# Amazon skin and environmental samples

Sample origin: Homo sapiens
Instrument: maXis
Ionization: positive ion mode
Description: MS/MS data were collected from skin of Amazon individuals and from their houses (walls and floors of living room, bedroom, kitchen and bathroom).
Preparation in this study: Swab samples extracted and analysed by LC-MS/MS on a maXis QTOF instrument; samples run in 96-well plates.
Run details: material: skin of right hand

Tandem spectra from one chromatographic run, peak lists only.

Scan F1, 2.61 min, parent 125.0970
#mass/charge,int
84.017,32
84.963,43
97.104,25
107.086,53
111.039,36
125.093,100

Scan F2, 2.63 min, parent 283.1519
#mass/charge,int
107.085,16
124.048,24
145.123,12
146.123,14
163.068,13
183.086,13
183.118,13
193.124,20
207.142,13
222.083,12
247.130,32
249.151,16
265.139,31
283.152,100

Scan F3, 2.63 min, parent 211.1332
#mass/charge,int
95.049,51
99.045,34
101.059,29
109.069,32
119.044,30
130.087,29
131.088,31
149.031,31
151.114,34
153.098,31
154.062,30
163.081,36
192.073,30
211.135,100

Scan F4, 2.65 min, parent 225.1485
#mass/charge,int
85.028,49
85.066,35
107.090,35
111.083,31
123.119,54
136.090,31
143.104,50
144.107,31
165.090,38
191.077,34
194.054,32
207.138,92
209.153,32
225.149,100

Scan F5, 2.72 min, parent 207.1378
#mass/charge,int
93.070,52
109.064,55
119.088,58
123.079,58
124.118,72
125.099,52
129.068,51
143.104,67
149.096,100
160.132,54
165.113,52
177.060,58
200.110,51
207.136,97

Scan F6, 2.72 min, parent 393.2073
#mass/charge,int
85.066,8
127.048,8
159.102,9
167.073,15
179.079,8
187.094,8
194.092,8
209.084,11
230.127,8
263.130,9
321.117,10
323.037,9
330.179,12
393.208,100

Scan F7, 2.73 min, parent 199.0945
#mass/charge,int
86.096,60
91.055,46
97.070,52
110.104,51
116.982,50
135.116,54
137.103,44
139.113,43
140.874,45
168.108,48
179.068,45
182.090,47
183.101,52
199.096,100

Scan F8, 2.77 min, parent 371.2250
#mass/charge,int
89.060,40
99.078,17
114.057,21
121.042,17
133.086,42
137.106,18
171.124,21
172.107,18
177.113,28
209.107,17
283.175,18
369.189,38
369.225,34
371.230,100

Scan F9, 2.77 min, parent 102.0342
#mass/charge,int
79.020,100
82.019,38
88.023,70

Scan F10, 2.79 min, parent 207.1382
#mass/charge,int
98.975,61
109.102,81
121.070,61
135.044,56
137.096,51
142.123,52
146.082,52
149.097,100
159.052,56
173.135,51
185.071,54
189.135,55
194.098,58
207.136,69

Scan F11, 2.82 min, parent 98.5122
#mass/charge,int
80.948,27
87.006,71
94.014,100

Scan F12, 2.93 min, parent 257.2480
#mass/charge,int
107.088,20
111.080,23
154.127,18
179.108,28
181.085,24
181.128,30
199.102,24
205.190,18
210.080,18
223.139,22
234.058,20
239.168,26
249.083,20
257.250,100

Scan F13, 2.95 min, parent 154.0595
#mass/charge,int
83.050,19
93.068,36
95.054,19
100.989,10
109.064,9
111.085,13
113.965,24
126.061,23
127.036,40
131.973,30
137.057,18
137.104,26
151.069,31
154.059,100

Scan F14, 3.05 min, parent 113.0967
#mass/charge,int
78.950,41
95.087,100
113.098,60

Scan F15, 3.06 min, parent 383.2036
#mass/charge,int
99.044,21
100.048,21
163.114,19
223.145,25
233.144,18
248.139,29
266.152,22
280.087,20
300.161,18
309.184,18
325.194,24
365.199,34
367.201,24
383.204,100

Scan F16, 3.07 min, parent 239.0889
#mass/charge,int
85.102,10
99.045,6
109.066,8
123.084,6
125.064,6
141.160,6
143.087,6
150.066,7
157.090,7
161.097,9
194.084,6
220.100,8
236.027,8
239.090,100

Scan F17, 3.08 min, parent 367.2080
#mass/charge,int
122.061,14
167.068,14
172.107,17
218.130,16
236.139,30
238.082,14
299.116,14
307.113,18
308.109,14
331.186,26
349.206,14
365.158,28
365.195,15
367.209,100

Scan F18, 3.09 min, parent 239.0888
#mass/charge,int
84.958,5
85.102,6
121.085,5
125.096,5
153.092,9
158.076,6
161.097,6
169.043,13
175.071,6
182.103,6
221.115,9
221.154,7
223.128,6
239.088,100

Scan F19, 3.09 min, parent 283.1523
#mass/charge,int
95.091,33
99.045,46
101.063,39
124.040,32
159.115,50
176.117,33
183.107,56
191.088,35
203.156,33
223.130,49
265.142,79
265.249,49
281.135,36
283.151,100

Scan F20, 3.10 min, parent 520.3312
#mass/charge,int
147.115,23
183.032,23
219.103,100
220.067,57
220.102,27
238.078,57
265.140,24
267.154,46
281.132,27
307.112,81
308.109,25
348.206,26
503.309,92
520.328,52

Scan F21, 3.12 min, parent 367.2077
#mass/charge,int
125.100,18
149.096,15
165.129,17
169.117,19
211.094,26
218.125,19
236.142,49
269.169,18
349.194,24
351.217,16
365.130,21
365.155,26
365.195,17
367.207,100

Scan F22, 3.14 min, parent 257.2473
#mass/charge,int
101.063,28
111.043,28
137.059,46
153.092,35
171.038,26
171.090,26
195.044,28
206.068,34
221.157,41
225.133,26
236.094,49
238.096,31
241.150,38
257.250,100

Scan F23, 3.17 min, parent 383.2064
#mass/charge,int
89.063,16
103.041,15
167.107,14
192.089,14
197.087,14
202.106,14
262.129,14
265.143,14
282.160,14
337.166,17
365.187,21
367.203,19
381.185,45
383.204,100

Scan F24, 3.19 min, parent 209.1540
#mass/charge,int
107.050,19
119.092,23
123.088,21
127.110,21
137.096,29
149.133,20
151.112,40
153.092,31
165.127,35
167.084,19
173.067,19
177.052,26
191.142,38
209.151,100

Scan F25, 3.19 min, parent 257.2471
#mass/charge,int
89.064,33
111.050,29
121.103,26
125.095,26
143.073,26
169.112,27
186.092,27
187.111,26
196.064,28
206.082,31
207.134,29
239.125,47
241.152,40
257.249,100

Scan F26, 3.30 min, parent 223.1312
#mass/charge,int
81.071,17
107.076,20
119.083,18
123.078,25
131.098,19
162.092,17
169.071,25
202.069,19
202.097,18
205.130,31
207.135,31
210.071,18
210.103,19
223.133,100

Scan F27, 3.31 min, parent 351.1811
#mass/charge,int
89.059,20
119.085,19
147.071,21
188.102,26
218.127,20
228.066,20
253.154,24
268.094,21
290.167,20
293.138,21
293.166,28
310.092,39
349.159,49
351.178,100

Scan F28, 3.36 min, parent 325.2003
#mass/charge,int
95.087,62
107.085,55
143.108,55
167.040,66
181.123,67
183.086,67
211.133,62
285.274,53
289.178,51
307.144,55
309.109,66
309.200,65
323.150,100
323.184,76

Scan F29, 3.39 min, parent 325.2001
#mass/charge,int
97.102,23
99.044,23
109.064,20
143.107,20
164.110,19
171.119,39
217.090,18
221.148,29
285.277,25
289.156,19
307.154,28
307.184,28
323.181,31
325.198,100

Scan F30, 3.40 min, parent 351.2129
#mass/charge,int
121.039,17
229.070,14
236.134,18
290.171,17
292.157,14
293.170,21
309.176,15
315.191,17
333.155,14
333.303,17
334.201,15
335.185,17
336.196,13
351.213,100

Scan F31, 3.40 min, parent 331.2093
#mass/charge,int
121.103,25
125.096,28
137.062,23
141.092,15
143.111,18
151.100,24
153.087,20
159.115,19
172.101,20
211.072,22
295.192,20
301.098,18
313.201,20
331.209,100

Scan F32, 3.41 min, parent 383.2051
#mass/charge,int
89.059,44
155.097,29
177.110,45
177.131,29
179.108,27
195.103,42
225.104,36
249.144,28
337.199,38
365.198,35
367.170,28
381.194,53
381.222,81
383.203,100

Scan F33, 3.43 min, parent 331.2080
#mass/charge,int
113.131,16
155.112,21
159.079,20
173.087,16
207.138,23
211.069,15
243.103,16
269.137,16
275.102,15
283.146,16
293.202,21
295.195,18
329.159,19
331.210,100

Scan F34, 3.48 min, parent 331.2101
#mass/charge,int
101.063,8
102.057,9
106.052,8
153.090,9
161.008,8
163.073,8
191.069,10
245.101,10
280.193,9
295.190,8
297.166,17
311.209,9
320.715,12
331.210,100

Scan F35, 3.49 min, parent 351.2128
#mass/charge,int
123.050,5
137.131,6
151.096,7
237.116,7
239.085,6
249.126,5
267.092,10
280.067,7
316.209,5
343.216,6
349.164,9
349.172,7
349.200,13
351.213,100

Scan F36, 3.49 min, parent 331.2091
#mass/charge,int
120.083,9
139.077,10
161.099,9
163.071,9
165.088,10
165.126,9
207.136,12
225.139,17
245.110,10
265.088,11
269.172,14
313.165,12
328.949,9
331.208,100

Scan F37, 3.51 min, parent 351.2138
#mass/charge,int
85.064,6
129.061,7
181.050,8
207.133,8
229.131,7
294.173,9
307.123,7
317.213,7
329.183,6
333.195,10
344.149,7
349.156,6
349.201,11
351.216,100

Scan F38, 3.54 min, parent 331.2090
#mass/charge,int
83.048,6
101.065,6
119.089,7
121.071,6
121.101,6
141.096,8
146.102,6
254.185,6
277.184,7
287.128,10
295.196,6
310.085,9
313.163,10
331.209,100

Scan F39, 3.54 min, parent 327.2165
#mass/charge,int
107.085,59
109.064,59
123.077,76
125.099,90
127.075,50
151.111,61
183.097,68
267.125,51
267.153,50
269.176,47
291.198,56
308.189,66
309.233,49
325.196,100

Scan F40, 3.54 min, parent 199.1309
#mass/charge,int
79.056,23
83.086,13
121.068,14
123.083,18
151.052,18
172.054,19
172.080,14
178.088,15
180.086,25
181.130,27
182.105,16
183.156,15
196.058,14
199.132,100

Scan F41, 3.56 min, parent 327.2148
#mass/charge,int
95.050,100
95.086,85
97.064,63
123.079,45
125.096,76
133.100,61
151.113,45
153.093,51
209.157,44
243.144,51
245.151,45
309.224,47
325.155,61
325.197,97

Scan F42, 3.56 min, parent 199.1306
#mass/charge,int
85.062,23
95.087,39
97.994,22
98.019,26
139.005,21
150.064,27
156.134,26
166.054,28
168.050,21
175.024,21
177.065,23
183.099,26
188.088,25
199.129,100

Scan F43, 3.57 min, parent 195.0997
#mass/charge,int
99.977,50
111.081,60
133.092,60
135.046,57
137.062,55
149.083,59
152.951,55
154.072,59
154.097,50
164.060,69
172.061,61
176.088,55
183.078,59
195.097,100

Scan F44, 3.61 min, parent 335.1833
#mass/charge,int
80.056,11
109.064,17
135.083,11
136.093,12
168.051,11
179.108,10
203.062,11
211.106,11
239.103,11
303.161,11
304.686,12
314.141,11
333.167,23
335.184,100

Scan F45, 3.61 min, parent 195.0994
#mass/charge,int
101.061,73
113.961,71
149.099,100
152.957,78
153.072,82
163.071,93
164.039,88
164.062,85
165.095,72
168.069,92
171.046,82
172.075,68
178.122,78
183.072,76

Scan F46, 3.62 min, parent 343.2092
#mass/charge,int
123.082,56
163.111,60
183.101,54
184.077,58
214.115,65
223.129,65
233.155,69
289.178,64
307.193,56
309.204,61
323.224,57
341.127,56
341.188,62
341.269,100

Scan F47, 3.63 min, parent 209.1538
#mass/charge,int
107.047,55
109.068,93
119.088,50
121.102,78
123.082,51
127.082,65
134.108,51
135.115,55
145.099,52
163.110,100
166.129,52
167.081,91
191.141,57
196.089,53

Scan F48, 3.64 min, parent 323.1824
#mass/charge,int
95.087,68
120.096,44
125.102,73
127.079,48
165.090,58
235.124,48
244.038,43
283.056,52
299.819,53
304.177,47
306.201,70
307.165,68
307.191,52
323.181,100

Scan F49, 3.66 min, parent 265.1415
#mass/charge,int
109.103,21
161.061,18
170.127,18
189.093,19
208.110,24
209.119,18
216.066,22
219.042,24
224.075,19
224.102,25
231.138,21
244.134,19
249.170,34
265.140,100

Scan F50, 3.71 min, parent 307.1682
#mass/charge,int
95.085,61
107.051,100
145.103,44
159.082,40
161.097,45
173.097,47
175.118,42
187.112,76
189.130,58
205.124,57
213.090,70
223.077,40
255.170,58
291.197,41

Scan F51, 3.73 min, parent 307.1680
#mass/charge,int
107.049,61
158.083,35
169.065,37
187.112,41
200.087,45
205.120,57
209.113,35
225.121,36
266.151,39
271.172,36
273.149,37
289.192,42
305.137,39
307.168,100

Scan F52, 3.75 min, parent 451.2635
#mass/charge,int
181.047,10
183.097,9
249.148,18
250.150,7
277.141,11
296.233,8
393.250,9
399.195,8
433.194,8
433.256,16
434.226,12
449.216,27
449.253,36
451.267,100

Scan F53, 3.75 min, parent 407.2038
#mass/charge,int
95.085,13
97.068,12
131.088,18
135.081,17
149.103,20
165.093,12
191.077,14
205.127,12
251.123,14
399.185,11
405.152,14
405.193,16
405.222,12
407.205,100

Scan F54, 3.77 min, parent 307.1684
#mass/charge,int
131.047,99
163.112,60
185.117,49
187.109,75
205.097,49
220.108,50
225.136,44
234.165,44
245.047,68
249.143,55
267.131,45
289.181,48
291.198,49
307.168,100

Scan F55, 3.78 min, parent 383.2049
#mass/charge,int
123.042,62
123.081,40
143.094,34
239.150,45
247.143,35
283.139,41
290.221,36
309.105,39
347.309,42
349.234,49
367.253,41
381.185,46
381.216,42
383.206,100

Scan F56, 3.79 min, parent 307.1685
#mass/charge,int
97.067,17
107.050,77
131.049,77
132.053,18
133.065,42
173.098,31
187.113,31
189.130,20
229.067,22
243.070,16
273.143,26
289.185,16
305.173,18
307.169,100

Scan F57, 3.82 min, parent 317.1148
#mass/charge,int
99.082,17
107.049,26
135.079,15
143.075,18
182.997,19
185.038,18
201.009,17
228.124,15
231.016,18
252.091,15
261.083,17
315.155,20
315.177,48
317.114,100

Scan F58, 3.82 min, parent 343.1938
#mass/charge,int
85.066,41
99.042,48
107.047,100
113.097,53
123.080,44
123.119,36
141.093,51
173.118,38
181.051,44
183.100,36
221.115,41
253.124,38
264.170,35
281.212,35

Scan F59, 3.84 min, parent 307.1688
#mass/charge,int
137.097,80
157.102,72
201.085,77
202.090,99
209.075,89
209.156,100
213.133,71
230.190,77
235.132,69
238.164,71
246.045,79
272.159,69
288.166,86
291.195,97

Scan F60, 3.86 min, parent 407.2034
#mass/charge,int
77.041,8
127.079,10
127.120,7
151.049,8
166.088,8
251.126,19
252.127,8
289.122,8
389.195,9
389.237,10
391.244,9
405.190,13
405.227,9
407.205,100

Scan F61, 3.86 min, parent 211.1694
#mass/charge,int
107.085,50
133.102,66
135.082,45
135.117,55
137.097,83
146.070,45
153.128,52
175.148,100
192.175,56
193.030,48
193.157,55
199.121,54
208.125,48
211.172,70

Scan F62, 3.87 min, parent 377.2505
#mass/charge,int
95.089,74
109.067,84
125.057,69
178.091,63
236.174,66
245.143,70
283.199,63
284.147,68
291.191,91
298.193,65
327.213,73
341.182,79
341.231,89
375.219,100

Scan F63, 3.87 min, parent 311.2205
#mass/charge,int
93.070,63
137.099,59
143.108,49
155.108,47
183.099,46
211.170,57
248.104,44
277.115,49
291.197,46
292.199,51
293.132,54
293.215,100
295.196,63
311.219,95

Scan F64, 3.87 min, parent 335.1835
#mass/charge,int
98.974,12
135.042,22
166.157,13
167.075,12
177.097,13
191.127,13
204.123,12
211.061,14
222.122,16
258.143,13
301.189,12
305.172,14
316.666,14
335.184,100

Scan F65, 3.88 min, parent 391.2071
#mass/charge,int
141.096,9
178.056,9
217.102,13
245.142,14
251.123,13
254.140,9
281.154,10
305.147,9
343.246,10
373.203,18
375.271,9
389.187,16
389.249,86
391.208,100

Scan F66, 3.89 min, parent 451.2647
#mass/charge,int
133.088,10
139.054,9
144.078,8
211.108,8
233.119,8
251.125,11
254.147,10
267.161,10
335.155,8
336.170,9
354.755,8
396.236,8
449.256,24
451.266,100

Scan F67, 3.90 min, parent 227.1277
#mass/charge,int
99.045,26
107.053,27
110.105,25
115.075,25
123.078,30
133.106,23
145.104,25
163.110,25
177.054,30
191.145,35
194.059,29
209.117,59
209.153,41
227.131,100

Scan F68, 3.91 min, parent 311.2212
#mass/charge,int
123.119,54
135.116,51
149.098,59
155.109,70
187.154,51
189.125,51
207.142,47
211.170,89
275.196,64
292.116,49
293.174,53
293.216,100
309.169,55
311.218,80

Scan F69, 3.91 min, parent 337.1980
#mass/charge,int
123.115,10
125.102,8
177.070,8
207.148,9
251.098,8
258.095,8
267.086,7
295.067,8
298.698,9
321.217,8
331.172,8
335.125,8
335.182,35
337.197,100

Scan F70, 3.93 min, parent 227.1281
#mass/charge,int
95.089,36
109.101,35
121.102,35
127.077,36
131.091,50
135.116,35
151.110,46
163.113,64
167.076,34
168.061,40
169.124,62
209.118,64
209.159,38
227.131,100

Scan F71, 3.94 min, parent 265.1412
#mass/charge,int
99.050,36
153.089,32
163.108,38
183.089,34
191.127,32
205.083,40
207.111,32
217.078,33
234.052,32
241.090,32
249.146,48
256.173,32
258.156,37
265.138,100

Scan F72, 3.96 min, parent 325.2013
#mass/charge,int
85.065,48
99.045,62
133.104,47
141.056,64
163.111,88
173.133,54
194.163,49
227.181,50
231.144,55
233.189,59
285.275,95
291.196,58
309.204,56
323.179,100

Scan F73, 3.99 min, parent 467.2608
#mass/charge,int
133.088,16
135.077,20
172.105,17
177.057,24
225.106,18
271.166,19
287.173,16
311.192,17
331.145,25
351.016,18
351.175,20
366.164,18
465.246,58
467.260,100

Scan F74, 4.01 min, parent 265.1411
#mass/charge,int
91.054,22
95.052,21
95.087,33
107.086,31
189.119,22
191.103,35
202.103,23
212.098,22
213.087,24
227.109,24
231.126,22
248.139,24
263.131,26
265.145,100

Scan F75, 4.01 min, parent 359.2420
#mass/charge,int
97.066,69
105.073,82
106.076,54
127.078,57
135.080,57
163.115,75
184.073,64
209.153,76
212.095,54
280.187,60
291.193,100
305.212,88
324.228,59
341.183,92

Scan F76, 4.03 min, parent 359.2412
#mass/charge,int
125.099,22
135.146,21
153.096,21
184.080,21
203.068,21
244.117,23
254.211,25
291.195,100
295.206,23
305.208,23
309.693,26
323.221,49
335.216,21
357.144,23

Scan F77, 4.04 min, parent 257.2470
#mass/charge,int
101.062,27
125.099,47
137.138,32
171.129,27
178.135,29
194.162,22
207.093,24
208.107,22
211.135,24
217.189,23
227.103,32
245.113,23
249.117,34
257.245,100

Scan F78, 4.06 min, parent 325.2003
#mass/charge,int
95.083,100
107.051,86
127.074,84
153.089,74
166.911,60
203.079,60
206.110,69
209.148,76
268.273,82
285.281,87
305.168,82
306.209,64
308.183,97
325.204,93

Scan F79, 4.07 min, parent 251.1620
#mass/charge,int
95.089,8
105.028,8
108.997,7
111.123,8
113.063,8
153.136,6
155.105,7
163.106,6
183.134,6
191.069,6
221.106,6
228.060,6
233.156,11
251.163,100

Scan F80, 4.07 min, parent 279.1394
#mass/charge,int
108.045,20
153.055,19
165.089,17
178.080,16
180.115,19
190.128,20
193.166,17
194.087,17
235.123,29
245.095,17
245.151,21
259.137,20
261.131,21
279.141,100

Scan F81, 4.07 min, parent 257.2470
#mass/charge,int
83.090,31
85.103,26
97.066,31
109.067,29
109.103,26
117.091,27
165.067,27
173.151,39
186.060,29
195.071,29
214.174,27
230.169,35
245.142,30
257.250,100

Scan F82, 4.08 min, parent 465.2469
#mass/charge,int
99.049,16
117.073,16
195.103,27
239.165,23
249.148,44
251.125,25
381.186,22
388.083,16
410.270,23
432.222,16
445.249,16
463.231,33
463.267,30
465.247,100

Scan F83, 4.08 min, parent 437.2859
#mass/charge,int
139.075,9
193.158,9
210.119,12
221.110,9
277.152,10
327.677,8
345.988,11
398.685,9
418.247,9
419.266,9
422.261,9
435.235,24
435.267,32
437.285,100

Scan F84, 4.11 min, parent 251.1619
#mass/charge,int
125.104,3
135.118,3
139.040,4
159.114,4
169.130,3
175.152,3
181.058,4
184.093,3
207.145,4
211.080,3
232.073,3
233.151,3
241.160,3
251.162,100

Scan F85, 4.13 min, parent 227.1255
#mass/charge,int
91.052,14
109.105,18
123.080,16
133.103,15
149.135,14
151.108,23
165.088,15
169.123,14
173.136,17
181.048,14
198.107,14
207.125,15
209.152,23
227.123,100

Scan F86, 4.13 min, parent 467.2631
#mass/charge,int
188.142,27
202.103,35
209.116,24
250.112,25
251.126,30
251.164,56
350.160,24
379.204,26
433.260,30
449.260,36
449.293,25
451.273,29
465.249,80
467.257,100

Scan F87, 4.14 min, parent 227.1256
#mass/charge,int
97.100,12
107.085,16
125.077,17
185.074,17
195.085,13
199.065,13
204.095,16
209.122,14
209.157,36
211.133,16
217.099,15
218.119,13
218.148,14
227.126,100

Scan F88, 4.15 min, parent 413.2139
#mass/charge,int
123.116,13
143.112,15
161.097,17
163.114,17
171.108,19
173.096,18
187.067,14
198.073,14
324.239,14
377.237,14
394.222,14
397.222,16
411.159,21
413.211,100

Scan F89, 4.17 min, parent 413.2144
#mass/charge,int
125.058,36
135.084,33
183.102,69
195.069,33
271.097,38
286.151,39
357.239,33
359.194,33
361.237,37
379.244,67
397.721,35
411.205,47
411.256,50
413.212,100

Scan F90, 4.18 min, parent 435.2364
#mass/charge,int
133.108,9
137.094,10
201.061,10
216.107,9
221.115,15
275.143,12
323.205,9
375.213,9
391.253,9
417.244,14
419.277,15
432.260,9
433.256,33
435.235,100

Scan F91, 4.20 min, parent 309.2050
#mass/charge,int
107.087,25
151.154,26
153.091,37
181.090,36
195.125,27
211.138,33
211.148,27
225.109,34
282.152,27
290.187,30
291.162,31
291.193,29
307.183,50
309.203,100
